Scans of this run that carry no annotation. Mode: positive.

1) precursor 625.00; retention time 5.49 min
strong (>30%): 114.092 193.134 226.159 349.198 367.210 375.236 451.278 486.358 549.288 564.362
medium (5-30%): 135.082 228.167 230.191 238.159 479.153 516.284 519.221 577.393

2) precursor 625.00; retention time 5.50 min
strong (>30%): 114.092 135.081 161.060 226.159 228.169 230.190 238.160 289.227 349.198 367.209 375.235 385.088 451.277 479.152 486.358 516.281 519.219 564.361

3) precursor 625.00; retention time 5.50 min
strong (>30%): 114.092 135.081 161.060 226.159 230.191 238.160 289.228 349.198 363.142 367.209 375.235 385.089 451.279 479.153 486.358 516.282 516.784 577.394

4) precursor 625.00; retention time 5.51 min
strong (>30%): 114.092 161.060 226.160 230.191 289.227 349.199 363.142 385.089 479.153 516.282 516.784
medium (5-30%): 135.081 228.170 238.158 367.209 375.234 464.310 577.393

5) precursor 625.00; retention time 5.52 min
strong (>30%): 226.159 289.227 479.153 516.282 516.785
medium (5-30%): 91.054 114.092 135.081 161.060 230.191 238.160 240.175 363.142 367.209 375.234 385.089 423.363 577.393

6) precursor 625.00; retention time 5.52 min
strong (>30%): 114.092 226.160 363.142 423.361 431.225 479.153 516.281 516.784 564.362
medium (5-30%): 135.081 161.060 207.067 230.190 238.160 240.175 265.108 375.235 577.392

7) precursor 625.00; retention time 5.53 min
strong (>30%): 91.055 114.092 135.082 226.159 230.191 242.192 265.107 353.071 363.142 423.362 431.225 437.341 479.153 516.282 516.785 564.363 577.392 581.385

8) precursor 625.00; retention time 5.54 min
strong (>30%): 114.092 135.081 230.191 265.107 353.071 363.141 367.209 423.362 424.366 431.225 437.340 441.373 464.310 479.153 564.362 577.395 581.384 599.394

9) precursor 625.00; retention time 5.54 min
strong (>30%): 367.209 423.362 431.225 437.342 479.153 564.363 565.365 581.384 599.394
medium (5-30%): 91.054 114.092 230.191 363.143 424.366 441.373 464.312 577.393 582.386

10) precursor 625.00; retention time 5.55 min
strong (>30%): 367.209 423.362 431.226 564.363 565.365 581.384 599.393
medium (5-30%): 114.092 135.081 161.060 228.173 230.191 424.366 437.342 441.372 464.310 479.153 582.389

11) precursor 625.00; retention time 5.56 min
strong (>30%): 367.209 423.362 479.154 564.362 565.366 581.383
medium (5-30%): 114.091 135.081 226.160 228.173 230.191 242.191 368.211 431.226 437.342 441.373 464.310 599.394

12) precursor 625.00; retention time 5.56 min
strong (>30%): 367.210 423.362 479.154 564.363
medium (5-30%): 91.055 114.092 135.081 161.060 226.160 228.173 230.191 242.191 252.175 368.212 431.227 464.310 565.364 599.394

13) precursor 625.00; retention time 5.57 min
strong (>30%): 114.092 367.209 423.363 479.152 564.362
medium (5-30%): 123.081 135.081 161.061 226.159 228.173 230.191 242.191 252.174 265.107 368.212 431.225 464.310 565.366

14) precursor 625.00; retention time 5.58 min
strong (>30%): 114.092 135.081 161.060 228.173 367.210 423.362 431.226 479.153 538.295 564.362
medium (5-30%): 123.081 207.066 230.192 238.161 242.191 252.176 265.107 565.364

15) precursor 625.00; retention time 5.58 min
strong (>30%): 91.055 114.092 135.081 149.024 161.060 207.065 228.173 238.160 240.176 242.191 265.107 367.209 396.271 423.362 431.224 479.153 538.295 564.362

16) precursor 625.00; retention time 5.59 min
strong (>30%): 91.055 114.092 135.081 161.060 207.066 228.173 238.160 240.175 242.192 265.107 396.272 423.362 431.226 479.153 538.296 538.798 564.362 581.383

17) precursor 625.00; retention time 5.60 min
strong (>30%): 114.092 228.173 240.176 265.107 396.272 479.153 538.296 538.797 564.363 581.384
medium (5-30%): 91.055 135.081 161.060 207.067 238.159 423.362 437.341 593.314

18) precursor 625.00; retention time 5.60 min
strong (>30%): 114.092 207.066 228.174 238.160 240.175 265.107 396.272 437.341 479.153 538.295 538.797 564.363 581.383 593.314
medium (5-30%): 149.024 423.363 505.373 582.387

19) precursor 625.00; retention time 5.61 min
strong (>30%): 114.092 238.160 240.175 265.108 423.363 437.341 479.153 538.296 564.362 581.383 582.386
medium (5-30%): 207.066 228.174 396.272 423.164 505.372 538.797 593.315

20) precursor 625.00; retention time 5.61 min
strong (>30%): 238.160 240.175 437.341 479.153 564.363 581.383 582.387
medium (5-30%): 114.091 145.050 149.024 207.066 265.108 417.283 423.361 438.345 505.371 538.296 599.394

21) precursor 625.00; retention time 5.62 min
strong (>30%): 437.341 479.153 581.384 582.387
medium (5-30%): 114.092 145.050 149.024 191.180 207.066 238.159 240.176 265.108 353.072 417.283 423.362 438.345 564.363 599.394

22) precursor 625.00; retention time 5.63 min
strong (>30%): 437.341 479.153 581.384 582.387
medium (5-30%): 145.050 149.024 191.180 207.066 238.160 240.175 265.107 353.073 417.284 438.345 480.156 564.362 583.389 599.394

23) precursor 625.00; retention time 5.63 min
strong (>30%): 437.342 479.153 581.384 582.387
medium (5-30%): 114.092 145.050 149.024 191.180 207.066 238.160 240.175 265.107 353.071 438.344 480.157 564.362 583.390 599.395

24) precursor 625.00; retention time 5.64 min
strong (>30%): 240.175 265.108 437.342 479.152 564.362 581.384 582.387
medium (5-30%): 114.092 145.050 149.024 191.180 207.066 396.272 438.345 439.355 480.156 565.365 599.394

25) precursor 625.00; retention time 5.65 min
strong (>30%): 240.175 265.107 437.342 479.153 564.362 581.383
medium (5-30%): 114.092 135.081 149.024 207.066 226.159 279.095 386.214 419.262 439.357 480.157 565.365 582.387

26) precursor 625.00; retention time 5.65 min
strong (>30%): 240.175 265.107 479.153 564.362
medium (5-30%): 114.092 135.081 149.024 161.060 207.066 208.113 222.129 228.167 386.215 419.262 437.341 480.156 565.366 581.383

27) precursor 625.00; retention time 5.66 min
strong (>30%): 240.175 265.108 479.153 564.362
medium (5-30%): 114.092 135.081 149.024 161.060 207.066 208.113 222.128 386.215 419.262 439.358 475.251 480.158 560.309 565.366

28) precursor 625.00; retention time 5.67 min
strong (>30%): 207.066 208.112 222.128 240.175 265.107 479.152 560.308 564.361
medium (5-30%): 114.091 135.080 149.024 161.060 386.215 439.358 475.251 480.156 560.809 565.365

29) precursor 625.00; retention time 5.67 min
strong (>30%): 208.113 222.128 240.175 265.107 475.251 479.152 560.308 564.361
medium (5-30%): 114.092 135.081 149.024 161.060 207.065 207.104 393.217 469.110 480.156 560.812

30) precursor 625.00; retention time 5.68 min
strong (>30%): 161.060 207.066 208.112 222.128 265.107 475.251 479.152 560.309
medium (5-30%): 114.092 135.081 149.024 228.173 240.175 393.217 453.337 469.112 480.155 560.809

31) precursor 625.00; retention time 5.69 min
strong (>30%): 222.129 265.108 469.110 475.252 479.152
medium (5-30%): 114.091 149.024 161.060 207.066 208.112 228.172 240.175 252.175 393.216 453.336 471.347 480.156 560.309

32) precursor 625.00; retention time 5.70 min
strong (>30%): 114.091 149.023 207.066 228.173 240.175 265.107 469.110 475.251 479.153
medium (5-30%): 161.060 222.127 237.077 252.175 353.072 417.282 453.336 471.347 480.157

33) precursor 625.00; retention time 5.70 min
strong (>30%): 114.092 149.024 207.066 237.076 240.175 265.107 417.281 469.110 479.152
medium (5-30%): 193.050 228.173 252.175 353.072 367.209 470.115 475.252 480.155 581.381

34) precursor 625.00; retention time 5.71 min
strong (>30%): 237.076 240.175 265.107 417.282 469.111 479.152
medium (5-30%): 114.092 149.024 193.050 207.066 228.172 241.179 244.206 252.175 353.072 367.208 480.156 577.393

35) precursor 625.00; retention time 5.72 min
strong (>30%): 240.175 265.107 469.111 479.153
medium (5-30%): 114.092 135.081 149.024 207.067 237.076 241.179 252.175 276.103 367.209 407.368 417.282 480.156 521.164 577.393

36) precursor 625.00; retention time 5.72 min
strong (>30%): 240.175 265.107 479.152
medium (5-30%): 114.092 135.081 149.024 207.065 241.179 242.190 244.206 252.175 276.103 367.210 407.367 469.110 480.156 521.163 577.393

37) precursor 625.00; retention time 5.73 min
strong (>30%): 114.092 240.176 265.108 276.103 479.154 577.393
medium (5-30%): 135.081 149.024 207.066 241.180 242.190 244.207 252.175 315.179 420.234 427.195 475.252 521.165

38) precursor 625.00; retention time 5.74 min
strong (>30%): 114.092 149.024 207.066 240.176 252.176 265.108 276.102 427.196 479.153 521.164 577.394 582.324
medium (5-30%): 135.081 244.206 315.179 420.232 461.309 475.252

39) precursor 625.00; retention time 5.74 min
strong (>30%): 114.092 149.024 207.066 240.176 252.175 265.108 276.103 315.178 427.195 461.308 479.153 521.163 577.392 582.323 582.822
medium (5-30%): 135.081 229.048 475.252

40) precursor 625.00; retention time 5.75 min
strong (>30%): 114.092 149.024 166.051 207.066 229.048 240.176 252.175 265.108 276.103 315.178 427.196 461.309 479.153 521.164 577.393 582.322 582.822
medium (5-30%): 256.206

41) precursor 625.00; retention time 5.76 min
strong (>30%): 114.092 138.092 149.024 166.050 207.066 229.048 240.175 252.175 265.108 315.179 435.126 461.309 467.190 479.153 582.322 582.824
medium (5-30%): 210.129 256.206

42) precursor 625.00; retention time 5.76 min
strong (>30%): 114.092 138.092 149.024 166.050 207.066 229.048 240.176 252.176 315.179 435.127 467.190 479.154 582.323
medium (5-30%): 210.129 244.206 265.108 278.173 461.309

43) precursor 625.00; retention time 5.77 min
strong (>30%): 114.092 138.092 149.024 166.051 207.066 229.048 240.175 252.175 315.178 367.209 435.126
medium (5-30%): 135.082 210.129 226.159 244.206 265.109 278.173 479.153

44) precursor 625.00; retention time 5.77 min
strong (>30%): 114.092 138.092 149.024 207.066 229.048 240.175 252.175 315.179 367.209 435.126
medium (5-30%): 135.081 210.129 226.159 241.179 244.206 265.108 453.337 471.347

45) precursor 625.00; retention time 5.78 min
strong (>30%): 114.091 149.023 207.066 229.048 240.175 252.176 315.178 367.209 435.126
medium (5-30%): 135.081 210.129 224.144 228.169 244.206 265.107 453.336 471.348 479.153

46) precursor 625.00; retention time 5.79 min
strong (>30%): 114.092 149.024 207.066 229.048 240.175 244.206 252.175 315.178 367.210 435.126 519.277
medium (5-30%): 135.081 226.158 256.206 453.338 489.358 575.894 617.296

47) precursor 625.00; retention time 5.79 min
strong (>30%): 114.092 149.024 207.065 229.048 240.175 244.206 252.175 315.178 367.208 435.126 513.137 519.278
medium (5-30%): 135.081 161.060 210.131 238.160 256.206 617.297

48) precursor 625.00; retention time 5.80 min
strong (>30%): 114.092 149.023 161.060 207.067 229.048 240.176 244.206 252.176 284.259 315.178 435.127 513.136 519.278
medium (5-30%): 135.081 222.129 303.207 365.121 520.281

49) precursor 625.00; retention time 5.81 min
strong (>30%): 114.092 135.081 149.024 161.060 221.129 222.128 240.175 244.206 252.175 266.249 284.259 303.208 315.179 365.122 430.242 513.138 519.278 604.335

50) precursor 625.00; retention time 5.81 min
strong (>30%): 114.092 135.081 161.060 221.129 222.129 240.176 244.206 284.259 303.207 513.137 519.278 604.334
medium (5-30%): 149.024 252.175 315.178 365.121 430.241 604.837

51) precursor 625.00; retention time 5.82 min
strong (>30%): 135.081 161.060 222.128 240.175 244.206 303.207 513.137 604.334
medium (5-30%): 114.092 149.024 221.127 223.132 252.175 284.259 365.121 442.246 461.309 604.837

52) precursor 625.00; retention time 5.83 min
strong (>30%): 135.081 161.060 222.128 240.176 244.206 365.121 461.308 513.137 604.335
medium (5-30%): 114.092 149.024 207.066 221.128 223.133 229.048 252.176 303.208 435.127

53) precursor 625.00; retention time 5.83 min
strong (>30%): 135.081 161.060 222.128 229.048 240.175 244.206 365.121 513.136
medium (5-30%): 114.091 133.066 149.024 207.066 223.134 252.175 435.127 461.308 514.140 604.334

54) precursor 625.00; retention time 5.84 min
strong (>30%): 135.081 161.060 222.128 229.048 240.175 244.206 365.121 435.127 513.136
medium (5-30%): 114.092 133.066 149.023 207.066 246.243 252.175 265.107 461.308 479.152

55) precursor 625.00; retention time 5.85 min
strong (>30%): 114.092 135.080 149.024 161.060 207.065 222.128 229.048 240.175 244.205 246.242 252.175 435.126 479.152 513.137
medium (5-30%): 133.066 265.107 267.029 365.121

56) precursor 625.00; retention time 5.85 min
strong (>30%): 114.092 135.081 149.024 161.060 207.066 229.048 240.176 244.206 246.242 252.175 265.107 266.248 267.030 284.259 435.127 479.152 513.137
medium (5-30%): 256.206

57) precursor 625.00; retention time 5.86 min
strong (>30%): 114.092 135.081 149.024 161.060 207.066 229.048 234.127 240.175 244.206 246.243 252.174 266.248 267.030 284.258 295.024 435.126 479.153 505.334

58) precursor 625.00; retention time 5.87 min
strong (>30%): 114.092 135.081 149.023 207.066 229.048 234.128 240.175 244.206 252.175 256.207 265.108 266.248 267.029 284.258 435.126 455.351 479.152 505.335

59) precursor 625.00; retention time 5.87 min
strong (>30%): 114.092 149.024 207.066 228.172 229.048 240.175 244.206 252.175 256.207 265.108 284.258 363.142 403.100 437.341 455.352 479.152 505.335 519.278

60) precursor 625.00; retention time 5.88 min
strong (>30%): 114.092 149.023 207.066 228.174 229.049 240.176 244.207 252.175 256.207 265.108 363.141 403.101 437.341 455.352 479.154 519.279
medium (5-30%): 238.159 511.216

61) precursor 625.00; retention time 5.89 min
strong (>30%): 114.091 149.024 207.066 229.048 240.175 244.206 252.175 403.100 455.351 479.152
medium (5-30%): 228.174 256.207 265.107 363.142 437.341 439.356 511.214 519.277

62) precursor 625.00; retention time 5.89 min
strong (>30%): 114.092 149.024 207.066 229.048 240.176 244.206 252.175 403.100 455.352
medium (5-30%): 228.172 246.132 351.215 363.143 437.341 439.358 473.363 479.153 511.216

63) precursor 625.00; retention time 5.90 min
strong (>30%): 114.092 149.024 207.066 229.047 240.176 244.206 246.132 252.175 351.214 403.100 439.356 455.352 473.362 563.303
medium (5-30%): 241.179 256.207 437.342 479.154

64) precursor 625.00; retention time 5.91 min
strong (>30%): 114.091 149.024 207.066 229.048 240.175 244.206 246.131 252.175 351.214 403.100 439.357 455.352 464.259 563.304
medium (5-30%): 161.060 256.206 473.362 479.153

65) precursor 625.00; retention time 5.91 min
strong (>30%): 114.091 149.024 207.066 229.048 240.176 244.206 252.175 351.215 403.100 464.258 563.304
medium (5-30%): 161.061 256.207 439.357 455.352 479.153 557.164 564.308

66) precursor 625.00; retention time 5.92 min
strong (>30%): 114.092 149.024 207.066 229.047 240.175 244.206 252.175 403.101 557.163 563.304
medium (5-30%): 161.060 256.206 351.214 397.127 404.103 423.361 464.260 564.307

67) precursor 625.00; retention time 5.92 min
strong (>30%): 149.023 207.066 229.048 240.175 244.206 252.174 403.100 557.163 563.303
medium (5-30%): 114.092 121.029 228.171 256.206 351.214 404.104 423.362 558.168 581.383

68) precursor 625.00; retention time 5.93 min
strong (>30%): 149.023 207.066 229.048 240.175 244.206 252.176 403.101 557.163 581.384
medium (5-30%): 114.092 121.029 228.171 256.206 348.121 351.215 423.361 437.341 558.167

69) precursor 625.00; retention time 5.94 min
strong (>30%): 149.024 207.066 229.048 240.175 403.100 557.163 581.384
medium (5-30%): 114.092 228.169 244.207 252.175 256.207 348.121 351.215 437.341 505.335 558.167 582.388

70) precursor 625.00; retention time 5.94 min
strong (>30%): 149.024 557.163
medium (5-30%): 114.092 207.066 229.048 240.175 244.206 252.175 254.191 256.206 317.184 348.121 351.214 403.100 437.341 505.336 558.166 581.384

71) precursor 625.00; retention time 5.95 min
strong (>30%): 557.163
medium (5-30%): 114.092 149.024 207.066 229.047 240.175 244.206 252.175 254.191 256.205 348.121 351.215 403.100 437.340 453.336 505.336 558.166 581.384

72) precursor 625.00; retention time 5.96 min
strong (>30%): 557.164
medium (5-30%): 114.092 149.023 207.067 229.048 240.176 244.207 252.175 254.191 256.206 351.214 389.251 403.100 453.336 471.347 513.138 558.167 581.383

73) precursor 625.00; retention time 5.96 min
strong (>30%): 149.024 254.191 403.101 513.138 557.164
medium (5-30%): 114.092 135.081 207.066 229.048 240.176 244.207 252.176 256.206 351.215 389.252 453.338 471.348 558.166

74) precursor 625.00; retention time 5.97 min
strong (>30%): 114.092 149.024 207.066 229.048 240.175 244.206 252.176 254.192 256.206 351.215 389.251 403.101 513.138 557.164
medium (5-30%): 514.142 549.362 558.167 571.144

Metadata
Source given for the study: cover crops
Sample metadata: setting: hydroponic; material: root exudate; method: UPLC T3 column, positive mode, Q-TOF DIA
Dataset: CoverCrop RootExudates LCMS/MS DIA
